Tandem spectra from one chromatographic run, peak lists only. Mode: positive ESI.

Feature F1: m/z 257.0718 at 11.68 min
103.0540 5
131.0497 8
153.0176 27
154.0203 3
255.0656 100

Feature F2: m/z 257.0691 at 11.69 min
68.9956 2
79.0529 3
103.0558 14
107.0548 2
131.0488 25
131.1077 2
132.0534 4
153.0188 60
154.0216 7
173.0578 2
255.0659 100

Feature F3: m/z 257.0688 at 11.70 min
77.0362 2
79.0551 2
91.0524 2
103.0545 14
107.0493 4
123.0453 3
131.0492 47
132.0533 5
151.0387 4
153.0182 100
154.0214 8
173.0603 2
255.0654 49

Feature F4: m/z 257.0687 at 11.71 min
91.0536 2
103.0544 15
107.0488 3
131.0494 48
132.0515 3
151.0401 3
153.0185 100
154.0217 8
173.0591 2
255.0649 14

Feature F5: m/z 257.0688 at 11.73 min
79.0539 2
91.0542 3
103.0542 15
107.0486 3
131.0488 47
132.0525 4
151.0375 3
153.0184 100
154.0220 7
173.0591 2
255.0660 7

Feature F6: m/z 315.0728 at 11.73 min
60.0475 7
69.0700 5
90.0711 5
91.0554 8
109.1042 6
149.0234 23
153.0178 100
153.0916 5
154.0301 7
161.1279 4
199.0770 31
200.0759 9
227.0726 67
228.0718 14
255.0643 51
256.0730 9
273.0785 6

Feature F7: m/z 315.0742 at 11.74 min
60.0429 7
67.0599 3
81.0696 3
91.0541 4
93.0680 3
95.0830 4
97.0642 3
103.0537 6
149.0236 15
150.0282 2
153.0179 100
154.0250 4
155.0176 2
199.0772 34
200.0768 9
227.0705 52
228.0739 9
250.2536 4
255.0634 36
256.0704 6
273.0799 7
280.2657 4
298.2841 2
300.0140 2

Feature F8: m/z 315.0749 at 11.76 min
60.0447 10
61.0495 3
81.0686 4
83.0891 4
91.0542 7
93.0680 3
95.0836 6
103.0550 6
109.0961 2
149.0236 24
153.0184 100
154.0218 7
155.0226 2
199.0746 41
200.0819 8
227.0707 50
228.0755 9
255.0645 35
256.0647 6
262.2625 2
268.2617 2
273.0764 8
280.2758 6

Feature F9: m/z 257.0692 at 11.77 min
91.0543 3
103.0544 15
107.0490 3
131.0494 45
132.0524 4
151.0392 2
153.0185 100
154.0216 7
173.0600 2
255.0659 2

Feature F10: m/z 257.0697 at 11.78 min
91.0544 2
103.0544 16
107.0492 3
131.0494 46
132.0526 4
151.0393 3
153.0186 100
154.0218 7
173.0597 2

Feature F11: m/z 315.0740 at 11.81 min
60.0447 6
60.0797 5
67.0530 4
69.0678 4
77.0352 3
83.0836 4
91.0547 6
92.0623 3
95.0834 7
103.0546 10
124.1345 5
149.0242 19
153.0188 100
154.0210 3
195.0376 3
199.0750 54
200.0753 10
209.0417 3
227.0687 48
228.0716 14
255.0662 31
256.0609 6
273.0705 10
280.2900 4

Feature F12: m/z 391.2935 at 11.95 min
67.0536 35
69.0703 38
81.0698 69
83.0841 79
93.0702 22
95.0855 86
97.0650 26
97.1006 85
107.0856 48
109.1002 52
111.0820 15
111.1139 31
119.0860 15
121.1011 76
123.1169 43
133.1004 29
135.1159 43
137.1342 17
147.1173 25
149.1324 56
161.1337 24
163.1481 44
175.1478 20
179.1791 15
245.2245 62
263.2387 80
281.2507 58
355.2827 100

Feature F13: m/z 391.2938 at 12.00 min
67.0542 21
69.0691 54
81.0697 86
83.0864 57
93.0668 23
95.0847 73
97.0621 33
97.1014 89
107.0844 34
109.1010 63
111.0796 31
111.1173 32
121.1007 66
123.1165 71
125.1318 19
133.1004 33
135.1170 43
147.1148 30
149.1315 70
161.1321 20
163.1472 52
175.1518 22
245.2261 77
263.2388 84
264.2442 20
281.2487 45
355.2862 100
356.2854 27

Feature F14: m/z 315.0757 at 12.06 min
149.0222 42
150.0369 4
153.0179 62
154.0175 5
199.0746 63
200.0773 11
200.1556 4
227.0696 100
228.0709 13
255.0676 26
256.0697 13
273.0820 9
274.0900 8

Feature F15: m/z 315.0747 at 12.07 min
91.0557 2
149.0239 41
150.0250 4
153.0175 77
154.0204 8
199.0757 83
200.0823 8
209.0610 3
227.0710 100
228.0791 11
255.0672 38
256.0668 5
273.0768 18
274.0788 3

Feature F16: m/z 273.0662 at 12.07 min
79.0172 4
133.0996 6
137.0234 5
149.0219 11
153.0202 17
154.0224 4
183.0450 5
184.0627 6
199.0748 33
200.0816 7
227.0697 5
271.0612 100

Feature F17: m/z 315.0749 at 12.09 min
91.0551 3
103.0567 2
149.0236 32
150.0254 3
153.0183 63
154.0199 6
199.0757 82
200.0788 11
227.0700 100
228.0748 12
255.0657 37
256.0666 5
273.0761 12
274.0773 2

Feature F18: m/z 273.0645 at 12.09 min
67.0507 5
68.9970 5
91.0572 8
103.0570 4
105.0320 7
129.0741 4
149.0222 37
153.0182 43
153.0665 5
154.0244 5
165.0124 9
171.0762 6
197.9323 5
199.0765 85
199.1727 5
200.0802 12
209.1044 5
215.0729 5
227.0752 12
255.0708 8
271.0598 100
273.0635 10

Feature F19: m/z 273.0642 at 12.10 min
87.0802 4
91.0521 14
103.0555 4
105.0356 4
121.0264 4
131.0795 4
143.0820 3
149.0247 40
150.0267 11
153.0178 72
153.0739 4
154.0210 4
155.0789 4
165.0213 8
171.0458 3
181.0651 3
196.0417 3
199.0751 100
199.1798 4
200.0809 14
201.0800 4
209.0598 6
227.0683 22
255.0672 9
271.0604 88
273.0616 4

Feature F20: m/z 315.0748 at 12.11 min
91.0538 4
103.0538 2
149.0234 34
150.0265 2
153.0180 67
154.0222 5
199.0754 79
200.0791 11
227.0705 100
228.0737 15
255.0653 36
256.0694 6
273.0775 11

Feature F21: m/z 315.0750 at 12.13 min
91.0548 5
103.0548 3
149.0234 33
150.0259 2
153.0187 64
154.0220 4
199.0758 80
200.0784 10
227.0706 100
228.0739 14
255.0653 35
256.0684 5
273.0764 12

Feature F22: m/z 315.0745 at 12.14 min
91.0541 4
103.0542 2
149.0229 33
150.0256 3
153.0180 66
154.0217 5
199.0755 81
200.0791 10
227.0701 100
228.0733 13
255.0649 39
256.0677 6
273.0756 13
274.0777 2

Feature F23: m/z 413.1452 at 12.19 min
69.0333 3
99.0428 4
103.0539 15
131.0490 100
132.0521 14
255.0598 3

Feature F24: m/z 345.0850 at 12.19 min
97.1009 5
118.0400 8
121.0636 6
123.0395 10
123.0689 6
149.0250 27
150.0234 7
153.0187 52
153.0799 9
173.0617 6
195.0418 7
201.0548 25
202.0644 6
229.0873 86
230.0970 9
257.0833 100
258.0828 19
259.0854 12
285.0751 31
286.0721 5
303.0871 14
334.7053 5

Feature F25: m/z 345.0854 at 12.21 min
123.0385 3
149.0230 30
150.0200 3
153.0189 52
153.0774 8
154.0203 3
171.0926 3
173.0597 5
195.0250 3
197.0553 4
201.0553 25
201.1720 3
215.0912 3
229.0855 57
230.0897 7
231.1562 3
242.0488 3
257.0805 100
258.0832 28
259.0811 5
270.0435 3
285.0767 37
286.0791 9
286.1227 5
303.0894 10
304.1420 4

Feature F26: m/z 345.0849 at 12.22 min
149.0223 30
153.0175 96
154.0248 8
173.0837 6
177.0678 5
201.0518 26
229.0851 69
230.0934 14
257.0808 100
257.2200 5
258.0927 15
285.0753 51
286.0805 7
303.0832 20

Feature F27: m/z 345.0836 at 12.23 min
71.0568 6
121.0623 12
149.0231 37
153.0178 61
154.0479 7
195.0322 6
201.0549 30
202.0514 10
213.1528 6
229.0846 50
230.0900 6
257.0779 100
258.0879 25
285.0776 43
286.0882 6
303.1024 6

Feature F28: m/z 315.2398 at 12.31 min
67.0536 5
69.0679 4
81.0689 14
82.0730 3
91.0542 7
93.0719 3
95.0844 10
97.0985 5
107.0804 3
109.1002 4
119.0779 3
121.0986 7
149.0237 27
150.0318 4
153.0183 85
154.0204 4
199.0759 78
200.0768 12
209.0575 3
226.0549 3
227.0704 100
228.0734 14
241.0548 4
255.0636 32
256.0642 8
273.0794 13
274.0859 3
275.1020 3

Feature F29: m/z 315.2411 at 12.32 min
69.0705 5
79.0541 5
81.0689 13
83.0847 9
91.0553 6
93.0696 4
95.0867 17
97.1004 4
107.0844 9
109.0997 10
121.0241 4
121.1016 9
135.0775 5
135.1154 12
149.0222 49
149.1280 4
153.0178 78
154.0185 8
159.1313 3
175.1665 4
199.0766 82
200.0812 15
227.0698 100
228.0715 20
255.0644 37
256.0671 9
273.0817 10
274.0750 4

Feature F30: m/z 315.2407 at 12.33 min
67.0530 24
69.0684 19
79.0548 6
81.0681 26
83.0842 10
91.0544 8
93.0709 13
95.0858 28
107.0853 13
109.0999 21
121.1008 10
123.1144 7
135.1160 11
137.1331 9
149.0235 26
149.0953 6
150.0257 12
153.0173 54
159.1152 7
163.1480 10
195.0234 6
199.0746 75
200.0793 14
227.0704 100
228.0746 13
255.0660 37
256.0673 7
273.0776 15

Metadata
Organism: Eremophila alternifolia
Mass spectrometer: micrOTOF-Q II
Study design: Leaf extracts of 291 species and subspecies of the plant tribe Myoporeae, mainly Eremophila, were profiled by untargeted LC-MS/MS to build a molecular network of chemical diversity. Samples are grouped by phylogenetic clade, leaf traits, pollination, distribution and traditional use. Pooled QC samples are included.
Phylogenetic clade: ag
Material: leaf extract
Setting: eremean
Study: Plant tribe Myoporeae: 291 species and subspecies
